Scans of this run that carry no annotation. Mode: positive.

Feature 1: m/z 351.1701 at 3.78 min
MZ|int
136.0758|8
142.0639|6
144.0808|100
168.0809|46
170.0970|34
196.0759|22
198.0910|15
202.0865|17
228.1020|66
230.1170|22
262.1225|7
291.1479|5
319.1441|82
351.1686|98

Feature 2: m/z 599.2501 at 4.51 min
MZ|int
154.8120|5
162.1852|5
206.0459|5
261.1377|11
273.1052|5
303.3449|5
305.1290|8
332.1500|8
394.1505|5
406.1523|5
466.1766|20
555.2215|16
569.7207|5
599.2506|100

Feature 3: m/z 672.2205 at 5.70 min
MZ|int
220.0994|6
222.1153|9
248.0943|21
301.0159|69
302.0237|27
303.0320|11
329.0107|100
344.0219|16
346.0373|67
426.0642|16

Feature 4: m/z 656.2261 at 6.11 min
MZ|int
206.0603|13
207.0684|43
222.1152|16
259.9893|11
277.0157|14
287.9823|21
291.1704|20
301.0131|11
303.0315|100
305.0107|46
348.0529|74
357.0420|13
385.0370|29
428.0792|10

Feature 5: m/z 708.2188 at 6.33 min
MZ|int
163.1719|4
217.9773|18
248.0928|5
303.3113|5
325.0135|7
329.0106|67
331.1621|11
368.0194|13
370.0362|5
374.1679|5
399.0449|6
400.0450|100
676.1953|6

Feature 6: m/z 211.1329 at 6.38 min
MZ|int
69.0707|9
70.0656|10
71.0498|13
86.0967|11
95.0860|7
111.0445|20
123.0807|100
123.1171|7
125.0964|17
151.1118|15
153.0910|72
165.1273|11
193.1229|9
211.1312|80

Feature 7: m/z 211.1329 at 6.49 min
MZ|int
70.0657|13
71.0497|17
95.0858|9
111.0447|13
123.0806|100
125.0965|13
141.0911|7
151.1115|10
153.0909|70
165.1281|11
177.0714|7
193.1229|9
193.1583|8
211.1314|70

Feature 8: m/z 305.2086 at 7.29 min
MZ|int
55.9265|3
90.9772|4
303.3250|4
305.2087|100

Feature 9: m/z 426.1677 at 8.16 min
MZ|int
57.0706|12
74.0971|100
255.0109|5
255.0415|48
335.0665|5
353.0797|12

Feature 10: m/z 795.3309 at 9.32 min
MZ|int
160.0347|5
205.0948|4
294.1422|10
391.1949|18
413.1774|6
460.2157|7
474.2007|11
541.2438|6
584.2858|16
630.2913|15
727.3426|100
749.3273|6

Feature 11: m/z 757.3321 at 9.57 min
MZ|int
54.9684|1
323.0644|1
379.1353|1
412.2859|1
421.1848|10
456.4359|1
490.2080|5
557.2162|1
575.2298|1
600.2576|4
646.2661|10
713.3330|1
729.3335|2
757.3320|100

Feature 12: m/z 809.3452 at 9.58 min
MZ|int
174.0507|5
294.1419|8
363.1619|4
405.2104|14
427.1932|7
474.1966|9
513.2456|4
541.2422|5
584.2840|13
630.2897|15
741.3582|100
763.3392|6

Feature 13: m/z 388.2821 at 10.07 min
MZ|int
74.0969|11
89.0602|7
107.9796|5
169.9548|6
184.8887|15
264.0963|4
288.7024|4
303.3256|6
388.2830|100

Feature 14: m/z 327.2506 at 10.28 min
MZ|int
77.0060|20
90.9774|9
91.0741|3
95.0163|57
118.0316|9
144.9668|4
327.2502|100

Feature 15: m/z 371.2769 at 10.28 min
MZ|int
55.9219|6
74.0971|10
91.0577|18
160.0763|10
215.7549|8
285.0109|12
300.7566|6
371.2788|100

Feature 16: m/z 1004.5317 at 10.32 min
MZ|int
174.0501|12
209.0422|10
213.0373|12
214.0451|15
320.1106|7
345.2040|9
397.2353|24
409.2352|22
427.2450|9
429.2608|23
453.2250|8
607.3987|8
636.3112|21
936.5443|100

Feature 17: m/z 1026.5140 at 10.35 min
MZ|int
131.0082|5
172.0348|5
174.0500|20
202.0446|14
213.0375|12
214.0449|19
240.0211|4
303.3300|5
397.2349|100
419.2155|20
429.2621|36
451.2420|14
596.3162|6
636.3134|25

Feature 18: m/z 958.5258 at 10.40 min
MZ|int
174.0505|58
202.0444|33
213.0372|59
214.0449|63
245.1113|12
397.2342|100
419.2170|20
427.2436|10
429.2601|96
451.2422|12
574.3132|18
596.3139|10
618.2975|15
636.3112|59

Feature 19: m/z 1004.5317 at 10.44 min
MZ|int
174.0503|16
202.0452|8
209.0416|10
213.0374|14
214.0448|14
345.2030|9
397.2348|30
409.2338|20
429.2604|27
441.2617|8
451.2400|10
607.3946|9
636.3114|21
936.5444|100

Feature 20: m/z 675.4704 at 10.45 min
MZ|int
58.9880|4
106.0933|4
109.0020|5
186.1176|5
217.8925|16
303.3376|5
326.2094|15
368.2559|6
508.3412|4
675.4726|100

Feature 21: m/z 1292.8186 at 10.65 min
MZ|int
136.0874|5
646.4274|4
1084.7469|10
1112.7429|22
1134.7235|39
1196.8367|5
1206.8193|6
1224.8308|100

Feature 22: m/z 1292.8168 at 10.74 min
MZ|int
136.0877|5
646.4308|4
1084.7479|10
1112.7411|24
1134.7235|38
1196.8265|6
1206.8168|8
1224.8311|100

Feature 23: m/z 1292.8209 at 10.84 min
MZ|int
216.9213|10
1085.7610|11
1112.7330|4
1113.7479|19
1134.7140|4
1135.7272|33
1197.8237|5
1207.8314|7
1225.8342|100

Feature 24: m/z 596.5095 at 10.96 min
MZ|int
57.0705|14
74.0971|100
258.1453|4
303.3175|17

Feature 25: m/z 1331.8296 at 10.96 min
MZ|int
303.3344|4
564.0291|4
1084.7384|12
1112.7439|21
1206.8035|5
1224.8326|100

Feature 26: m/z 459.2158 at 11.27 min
MZ|int
51.0233|5
69.9781|5
74.0971|8
94.9364|5
210.8153|5
260.0418|5
303.3052|5
303.3386|11
459.2163|100

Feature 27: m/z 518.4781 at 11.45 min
MZ|int
59.9614|6
64.9781|9
74.0970|100
211.9562|7
217.2738|32
303.3129|9
303.3478|6
420.3571|6
475.7328|6
483.8530|6

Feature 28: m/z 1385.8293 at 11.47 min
MZ|int
461.2870|12
479.2976|9
501.3183|4
675.4074|42
693.4175|100

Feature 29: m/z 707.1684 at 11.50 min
MZ|int
104.1169|4
303.3212|10
675.4051|12
707.1696|100

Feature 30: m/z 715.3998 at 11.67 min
MZ|int
55.9283|4
64.9779|6
74.0971|8
172.8690|5
234.8759|5
303.3160|11
303.3500|5
407.4512|5
479.2948|6
697.3865|17
712.0314|5
715.4004|100

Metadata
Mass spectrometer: Q Exactive HF
Preparation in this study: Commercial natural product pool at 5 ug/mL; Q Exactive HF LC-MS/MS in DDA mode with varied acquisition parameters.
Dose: 5 ug/mL
Material: commercial natural products pool
Method: DDA, AGC target 1E5
Title: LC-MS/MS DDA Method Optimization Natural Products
